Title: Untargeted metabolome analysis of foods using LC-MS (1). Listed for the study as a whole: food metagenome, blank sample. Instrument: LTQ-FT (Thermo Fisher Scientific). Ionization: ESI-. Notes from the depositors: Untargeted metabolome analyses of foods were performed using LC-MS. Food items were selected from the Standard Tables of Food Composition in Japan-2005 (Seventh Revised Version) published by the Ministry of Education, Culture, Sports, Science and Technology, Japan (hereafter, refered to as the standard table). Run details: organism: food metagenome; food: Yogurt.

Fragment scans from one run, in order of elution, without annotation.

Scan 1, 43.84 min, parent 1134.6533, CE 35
**STRONG** 730.495; 731.598; 758.513
**WEAK** 354.247; 503.235; 517.355; 520.321; 613.437; 630.485; 759.582; 843.536; 844.556; 921.601; 922.642

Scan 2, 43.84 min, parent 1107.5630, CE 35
**STRONG** 978.545; 1065.572; 1089.488; 1090.536
**WEAK** 319.309; 845.573; 863.564; 936.596; 960.547; 961.518; 1045.588; 1063.681

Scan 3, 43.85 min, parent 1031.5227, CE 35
**STRONG** 967.557; 968.586; 969.534; 1003.618
**WEAK** 639.464; 732.468; 733.397; 937.634; 938.673; 939.716; 1002.489; 1014.496; 1015.595; 1018.602

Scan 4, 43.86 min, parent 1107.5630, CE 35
**STRONG** 978.572; 979.635; 1065.429; 1066.593; 1089.522; 1090.526
**WEAK** 845.444; 846.584; 863.473; 864.579; 936.499; 961.521; 962.584; 1091.531

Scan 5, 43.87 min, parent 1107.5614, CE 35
**STRONG** 978.519; 1065.652; 1089.510
**WEAK** 845.482; 863.478; 936.604; 960.635; 961.531; 1045.525; 1090.530

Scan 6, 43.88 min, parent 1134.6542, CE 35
**STRONG** 730.501; 758.472
**WEAK** 354.232; 503.391; 517.391; 520.376; 613.559; 630.488; 843.551; 921.571

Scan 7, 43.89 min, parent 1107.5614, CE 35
**STRONG** 978.543; 979.542; 1065.622; 1089.514; 1090.576
**WEAK** 845.565; 863.574; 864.578; 936.570; 960.495; 961.554; 1064.800; 1066.589; 1091.559

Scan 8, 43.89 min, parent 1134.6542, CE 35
**STRONG** 730.471; 731.556; 758.474
**WEAK** 354.334; 503.468; 517.438; 520.307; 613.477; 630.535; 759.466; 843.510; 844.537; 921.586; 922.617

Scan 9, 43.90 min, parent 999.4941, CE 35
**STRONG** 884.503; 981.429
**WEAK** 477.394; 592.408; 607.418; 640.525; 657.432; 770.503; 866.572

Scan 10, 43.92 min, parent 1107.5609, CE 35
**STRONG** 978.557; 1065.628; 1089.592
**WEAK** 548.346; 845.449; 863.524; 936.612; 960.694; 961.595; 1045.608; 1063.575; 1088.969; 1090.600

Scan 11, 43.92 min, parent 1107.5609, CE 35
**STRONG** 978.587; 979.643; 1065.590; 1089.575; 1090.578
**WEAK** 845.510; 863.473; 864.584; 936.577; 960.566; 961.526; 962.629; 1066.655; 1091.636

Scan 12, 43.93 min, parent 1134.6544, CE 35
**STRONG** 730.518; 758.466
**WEAK** 354.287; 503.483; 517.446; 520.315; 613.367; 630.637; 843.538; 921.558

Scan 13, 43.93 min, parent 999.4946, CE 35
**STRONG** 884.456; 981.463
**WEAK** 477.449; 560.366; 592.347; 607.352; 657.468; 770.439; 866.467

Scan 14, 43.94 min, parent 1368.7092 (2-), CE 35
**STRONG** 995.089; 1101.283; 1108.506; 1141.552; 1303.681; 1319.814; 1324.173; 1337.433; 1338.052; 1343.602; 1350.913; 1354.269; 1970.716
**WEAK** 1644.198

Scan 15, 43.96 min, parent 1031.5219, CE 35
**STRONG** 967.570
**WEAK** 638.423; 731.406; 937.589; 1001.508; 1013.480; 1016.527

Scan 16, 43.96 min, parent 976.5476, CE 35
**STRONG** 534.352; 551.431; 776.540; 946.592; 958.596
**WEAK** 324.241; 411.317; 437.444; 441.307; 517.362; 662.625; 679.546; 959.592

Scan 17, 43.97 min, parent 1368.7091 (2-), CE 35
**STRONG** 1039.740; 1108.802; 1163.577; 1223.614; 1224.895; 1332.169; 1335.658; 1337.145; 1346.587; 1349.802; 1350.799; 1986.802
**WEAK** 1289.216; 1322.719

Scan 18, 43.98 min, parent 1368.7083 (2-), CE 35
**STRONG** 923.199; 1038.205; 1215.218; 1298.250; 1314.117; 1325.862; 1336.814; 1339.257; 1345.158; 1347.523; 1351.059; 1527.760; 1576.901; 1980.551

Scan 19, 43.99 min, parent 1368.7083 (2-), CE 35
**STRONG** 1113.950; 1301.329; 1344.426; 1346.159; 1349.983; 1976.887
**WEAK** 622.173; 1122.603; 1163.015; 1310.796; 1321.377; 1337.256; 1341.242; 1345.033

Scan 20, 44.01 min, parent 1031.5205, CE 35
**STRONG** 967.563
**WEAK** 638.542; 731.404; 937.549; 1001.490; 1013.520

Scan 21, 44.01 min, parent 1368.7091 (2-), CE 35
**STRONG** 1123.072; 1200.507; 1288.263; 1292.893; 1320.166; 1337.699; 1987.598
**WEAK** 1315.716; 1331.717; 1333.027; 1346.692; 1960.983; 1964.527; 1971.308

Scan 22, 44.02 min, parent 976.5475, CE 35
**STRONG** 534.438; 551.498; 776.469; 946.653; 958.572; 959.551
**WEAK** 324.328; 411.340; 437.457; 441.298; 517.440; 662.514; 679.526

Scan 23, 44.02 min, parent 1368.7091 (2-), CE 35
**STRONG** 763.588; 882.359; 1087.575; 1303.384; 1339.709; 1347.432; 1929.788
**WEAK** 1059.299; 1124.491; 1304.462; 1495.078; 1722.798; 1905.912; 1994.266

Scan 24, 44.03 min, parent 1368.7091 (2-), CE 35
**STRONG** 1315.644; 1322.777; 1337.463; 1344.332; 1350.666; 1353.310; 1979.060
**WEAK** 758.795; 1157.517; 1288.338; 1338.545; 1346.771; 1673.877; 1992.891

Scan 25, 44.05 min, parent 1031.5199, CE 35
**STRONG** 967.539
**WEAK** 638.546; 731.426; 937.583; 1001.508; 1013.533; 1016.462

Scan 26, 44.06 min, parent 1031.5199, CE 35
**STRONG** 967.591; 968.559
**WEAK** 638.453; 731.463; 732.418; 937.582; 938.584; 1001.520; 1002.594; 1013.567; 1014.600

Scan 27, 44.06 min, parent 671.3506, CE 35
**STRONG** 330.178; 653.394; 654.401
**WEAK** 201.107; 312.100; 313.139; 340.363; 357.266; 458.232; 496.280; 540.416; 542.433; 543.431

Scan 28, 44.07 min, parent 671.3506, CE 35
**STRONG** 330.233; 653.395; 654.464
**WEAK** 312.260; 313.183; 331.228; 340.277; 341.258; 357.369; 458.250; 540.306; 542.337; 543.382; 655.495

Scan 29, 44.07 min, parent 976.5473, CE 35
**STRONG** 534.377; 551.397; 776.471; 946.613; 958.559
**WEAK** 324.319; 411.335; 437.318; 441.434; 517.329; 662.477; 679.510; 889.621; 959.529

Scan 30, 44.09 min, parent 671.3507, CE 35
**STRONG** 330.162; 653.417; 654.509
**WEAK** 201.072; 312.194; 313.265; 340.312; 357.288; 458.294; 496.311; 540.312; 542.376; 543.396

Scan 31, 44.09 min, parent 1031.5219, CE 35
**STRONG** 967.595; 968.556
**WEAK** 638.484; 731.498; 732.486; 937.627; 938.646; 1001.531; 1002.550; 1013.504; 1014.574

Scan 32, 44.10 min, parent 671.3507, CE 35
**STRONG** 330.239; 653.451; 654.438
**WEAK** 312.260; 313.259; 331.178; 340.252; 357.312; 458.324; 496.382; 540.309; 542.349; 543.435; 655.485

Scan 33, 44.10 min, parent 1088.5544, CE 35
**STRONG** 897.528; 1070.486
**WEAK** 686.471; 817.545; 915.561; 1046.644; 1053.608; 1071.488

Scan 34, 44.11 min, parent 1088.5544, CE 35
**STRONG** 897.488; 1070.580; 1071.531
**WEAK** 686.560; 817.575; 818.630; 898.569; 915.573; 1028.582; 1053.491; 1054.561; 1072.680

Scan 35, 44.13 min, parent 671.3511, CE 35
**STRONG** 330.196; 653.454; 654.421
**WEAK** 201.054; 209.120; 312.180; 313.269; 340.321; 357.385; 458.298; 496.504; 540.286; 542.522; 543.426

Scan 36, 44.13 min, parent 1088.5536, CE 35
**STRONG** 897.453; 1070.521
**WEAK** 686.515; 817.491; 915.613; 1028.497; 1046.726; 1053.449; 1071.463

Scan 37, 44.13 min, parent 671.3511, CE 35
**STRONG** 330.208; 653.426; 654.433
**WEAK** 312.203; 313.261; 331.267; 340.226; 357.320; 458.268; 540.294; 542.406; 543.395; 544.378; 655.466

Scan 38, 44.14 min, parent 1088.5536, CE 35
**STRONG** 897.474; 1070.564; 1071.556
**WEAK** 686.500; 817.500; 818.552; 898.546; 915.531; 1046.515; 1053.596; 1072.596

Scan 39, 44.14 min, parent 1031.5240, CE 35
**STRONG** 967.584; 968.577
**WEAK** 638.445; 731.454; 732.519; 937.571; 938.589; 1001.461; 1002.653; 1013.545; 1014.516

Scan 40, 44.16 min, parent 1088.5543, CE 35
**STRONG** 897.504; 1070.483
**WEAK** 686.537; 817.474; 915.605; 1053.622; 1071.531

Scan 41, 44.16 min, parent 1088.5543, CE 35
**STRONG** 897.489; 1070.541; 1071.554
**WEAK** 686.456; 817.476; 818.650; 898.502; 915.528; 916.590; 1053.558; 1054.647; 1072.575

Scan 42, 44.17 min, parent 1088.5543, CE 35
**STRONG** 898.529; 1071.516; 1072.525
**WEAK** 687.550; 817.490; 818.508; 897.646; 899.505; 916.528; 1047.561; 1054.524

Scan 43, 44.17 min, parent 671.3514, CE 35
**STRONG** 330.219; 331.167; 654.430; 655.445
**WEAK** 313.203; 314.212; 332.249; 340.280; 341.281; 459.321; 541.339; 543.402; 544.496; 656.451

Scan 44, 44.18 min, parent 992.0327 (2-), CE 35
**STRONG** 657.411; 713.224; 843.311; 955.557; 956.605; 971.268; 1010.567; 1011.625; 1028.582
**WEAK** 671.409; 799.579; 805.189; 1029.476; 1045.606

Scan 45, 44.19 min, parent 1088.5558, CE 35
**STRONG** 898.537; 1071.533; 1072.567
**WEAK** 687.480; 817.539; 818.548; 819.506; 897.550; 899.521; 916.441; 917.441; 1047.597; 1054.571; 1073.481

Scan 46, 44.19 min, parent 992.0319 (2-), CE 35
**STRONG** 657.317; 713.192; 843.374; 955.563; 971.361; 1010.532; 1011.611; 1028.595; 1029.574
**WEAK** 671.463; 805.378; 938.783; 956.535; 1045.567

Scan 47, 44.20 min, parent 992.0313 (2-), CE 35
**STRONG** 843.198; 955.588; 971.298; 1010.519; 1011.557; 1028.566
**WEAK** 657.369; 713.166; 805.075; 938.703; 956.688; 1027.817; 1029.534; 1045.453

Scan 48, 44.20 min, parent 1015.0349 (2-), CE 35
**STRONG** 971.549; 985.314; 997.556
**WEAK** 788.206; 803.627; 809.408; 936.625; 950.480; 953.251; 998.568; 1104.284; 1267.582; 1639.759; 1953.839

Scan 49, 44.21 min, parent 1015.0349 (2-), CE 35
**STRONG** 1005.012; 1980.234
**WEAK** 573.686; 804.684; 839.458; 866.437; 925.667; 971.453; 978.691; 980.345; 984.966; 997.696; 1770.180; 1965.402

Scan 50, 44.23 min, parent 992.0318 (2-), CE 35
**STRONG** 657.464; 713.201; 843.415; 955.534; 956.628; 971.063; 1010.525; 1011.558; 1028.554
**WEAK** 671.429; 805.190; 938.573; 971.783; 1029.554

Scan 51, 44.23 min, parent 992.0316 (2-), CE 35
**STRONG** 955.512; 971.289; 1010.558; 1011.514; 1028.557
**WEAK** 657.443; 713.094; 799.487; 843.135; 849.532; 938.539; 956.657; 1029.642; 1045.573

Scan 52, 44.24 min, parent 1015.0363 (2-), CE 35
**STRONG** 1922.981; 1932.833
**WEAK** 356.452; 573.494; 927.356; 927.991; 953.503; 963.702; 971.499; 985.578; 997.590; 1004.840; 1249.201; 1938.267

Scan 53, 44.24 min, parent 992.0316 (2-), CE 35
**STRONG** 657.487; 713.140; 843.248; 955.531; 956.565; 971.272; 1010.529; 1011.543; 1028.473
**WEAK** 939.502; 972.162; 1012.553; 1029.518; 1045.478

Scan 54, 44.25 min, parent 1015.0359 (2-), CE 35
**STRONG** 573.317; 838.626; 839.396; 997.314; 1964.643; 1977.581
**WEAK** 437.880; 456.435; 688.462; 719.747; 742.154; 800.640; 819.358; 1979.731

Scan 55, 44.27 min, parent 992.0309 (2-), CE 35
**STRONG** 713.053; 843.146; 955.519; 971.047; 1010.553; 1011.671; 1028.582; 1984.278
**WEAK** 657.438; 938.675; 956.503; 971.697; 1029.487; 1920.137

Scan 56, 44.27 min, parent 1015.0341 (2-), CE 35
**STRONG** 736.307; 834.562; 894.635; 971.411; 997.685; 1967.588
**WEAK** 592.495; 638.442; 1136.373; 1923.375; 1929.527; 1969.908; 1974.451; 1994.231

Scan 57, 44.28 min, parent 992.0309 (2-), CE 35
**STRONG** 955.573; 956.539; 971.385; 1010.583; 1011.595; 1028.577
**WEAK** 657.421; 713.003; 805.247; 842.984; 843.608; 849.571; 1012.647; 1029.526

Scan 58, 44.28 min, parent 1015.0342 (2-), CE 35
**STRONG** 589.231; 592.153; 714.558; 812.528; 985.627; 996.513; 1940.063; 1963.819; 1998.798
**WEAK** 601.635; 602.585; 803.695; 971.795; 984.952

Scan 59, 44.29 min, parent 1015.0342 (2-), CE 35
**STRONG** 860.850; 884.356; 893.490; 953.540; 954.504; 971.498; 986.411; 990.673; 997.611; 998.590; 1040.838; 1207.882; 1948.452; 1966.849

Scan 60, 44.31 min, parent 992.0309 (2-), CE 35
**STRONG** 657.351; 843.209; 955.567; 956.623; 971.308; 1010.554; 1011.529; 1028.449; 1029.552
**WEAK** 713.184; 805.196; 938.715; 1012.551; 1045.589
